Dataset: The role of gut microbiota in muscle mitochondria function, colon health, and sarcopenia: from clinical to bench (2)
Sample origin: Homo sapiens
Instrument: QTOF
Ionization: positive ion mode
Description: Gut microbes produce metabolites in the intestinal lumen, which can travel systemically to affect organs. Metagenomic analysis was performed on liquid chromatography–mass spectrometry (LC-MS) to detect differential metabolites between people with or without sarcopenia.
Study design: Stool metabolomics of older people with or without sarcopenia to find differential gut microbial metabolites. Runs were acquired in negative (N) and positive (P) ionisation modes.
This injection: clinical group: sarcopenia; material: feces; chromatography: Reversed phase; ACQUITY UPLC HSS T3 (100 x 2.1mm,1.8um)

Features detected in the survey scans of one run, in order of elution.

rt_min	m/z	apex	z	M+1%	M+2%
10.01	644.493	8.7e2	1	39	-
10.03	595.348	4.3e2	-	-	-
10.03	461.288	3.3e2	-	-	-
10.04	163.133	4.2e2	-	-	-
10.04	820.595	4.1e2	-	-	-
10.05	295.263	1.5e3	-	-	-
10.05	600.467	1.4e3	1	41	-
10.05	459.346	2.8e2	-	-	-
10.05	605.433	4.3e2	-	-	-
10.05	616.410	4.2e2	-	-	-
10.05	223.170	3.1e2	-	-	-
10.06	297.278	7.0e2	-	-	-
10.06	95.085	2.8e2	-	-	-
10.07	509.383	3.0e2	-	-	-
10.08	299.258	8.6e2	1	32	55
10.08	281.247	7.5e2	-	-	-
10.08	569.274	5.5e2	-	-	-
10.08	570.916	2.3e2	-	-	-
10.09	343.222	7.2e2	-	-	-
10.09	776.570	4.3e2	-	-	-
10.09	560.399	2.8e2	-	-	-
10.09	359.255	1.2e3	-	-	-
10.09	561.397	5.5e2	-	-	-
10.09	532.367	4.5e2	-	-	-
10.09	575.391	3.0e2	-	-	-
10.09	465.357	2.9e2	-	-	-
10.10	455.334	1.9e3	1	25	-
10.10	344.316	6.8e2	-	-	-
10.10	435.309	4.6e2	-	-	-
10.10	457.291	4.4e2	-	-	-
10.11	702.499	6.1e2	-	-	-
10.11	355.281	4.5e2	-	-	-
10.11	491.372	3.2e2	-	-	-
10.11	558.384	2.2e2	-	-	-
10.12	517.370	7.0e2	-	-	-
10.12	732.544	4.3e2	-	-	-
10.12	663.430	3.4e2	-	-	-
10.13	590.308	5.9e2	-	-	-
10.14	658.472	1.0e3	-	-	-
10.14	273.221	6.9e2	-	-	-
10.14	463.341	3.5e2	-	-	-
10.14	475.343	2.9e2	-	-	-
10.14	439.303	4.3e2	-	-	-
10.14	506.353	4.3e2	-	-	-
10.15	445.331	1.9e3	1	29	-
10.15	614.446	1.2e3	1	28	-
10.15	338.305	4.6e2	-	-	-
10.16	619.405	3.5e2	-	-	-
10.16	89.060	3.4e2	-	-	-
10.17	473.344	1.1e3	1	29	-
10.17	570.421	5.5e2	-	-	-
10.17	239.148	3.8e2	-	-	-
10.17	575.382	3.1e2	-	-	-
10.18	429.318	1.6e3	1	27	-
10.18	340.248	8.1e2	-	-	-
10.18	408.375	4.1e2	-	-	-
10.18	427.356	3.8e2	-	-	-
10.19	424.363	1.9e3	1	27	-
10.19	207.159	3.5e2	-	-	-
10.19	614.481	3.1e2	-	-	-
10.19	165.090	3.1e2	-	-	-
10.19	336.311	3.9e2	-	-	-
10.20	445.367	9.3e2	1	33	-
10.20	341.265	4.0e2	-	-	-
10.21	501.355	1.8e3	1	30	-
10.21	380.337	9.7e2	-	-	-
10.21	385.292	7.2e2	-	-	-
10.21	425.341	5.0e2	-	-	-
10.21	195.122	3.9e2	-	-	-
10.22	443.350	1.4e3	1	29	-
10.22	461.362	8.1e2	-	-	-
10.22	401.267	5.5e2	-	-	-
10.22	466.329	5.0e2	-	-	-
10.22	228.129	4.3e2	-	-	-
10.22	617.417	3.5e2	-	-	-
10.22	438.380	2.4e2	-	-	-
10.23	462.366	4.2e2	-	-	-
10.23	616.411	4.1e2	-	-	-
10.24	163.133	3.7e2	-	-	-
10.24	297.242	3.4e2	-	-	-
10.25	590.309	9.4e2	1	47	-
10.27	395.255	9.4e2	-	-	-
10.27	574.318	7.4e2	-	-	-
10.27	579.274	6.2e2	-	-	-
10.27	373.274	4.4e2	-	-	-
10.27	506.353	4.2e2	-	-	-
10.27	475.344	4.0e2	-	-	-
10.27	457.330	3.0e2	-	-	-
10.28	341.305	2.0e3	1	21	-
10.28	305.283	7.2e2	-	-	-
10.28	532.368	4.0e2	-	-	-
10.28	515.334	3.9e2	-	-	-
10.28	511.339	3.5e2	-	-	-
10.28	517.356	3.1e2	-	-	-
10.28	513.353	2.8e2	-	-	-
10.28	277.215	2.8e2	-	-	-
10.29	507.365	4.9e2	-	-	-
10.29	555.364	3.1e2	-	-	-
10.29	559.395	9.7e2	1	34	-
10.29	557.380	8.5e2	-	-	-
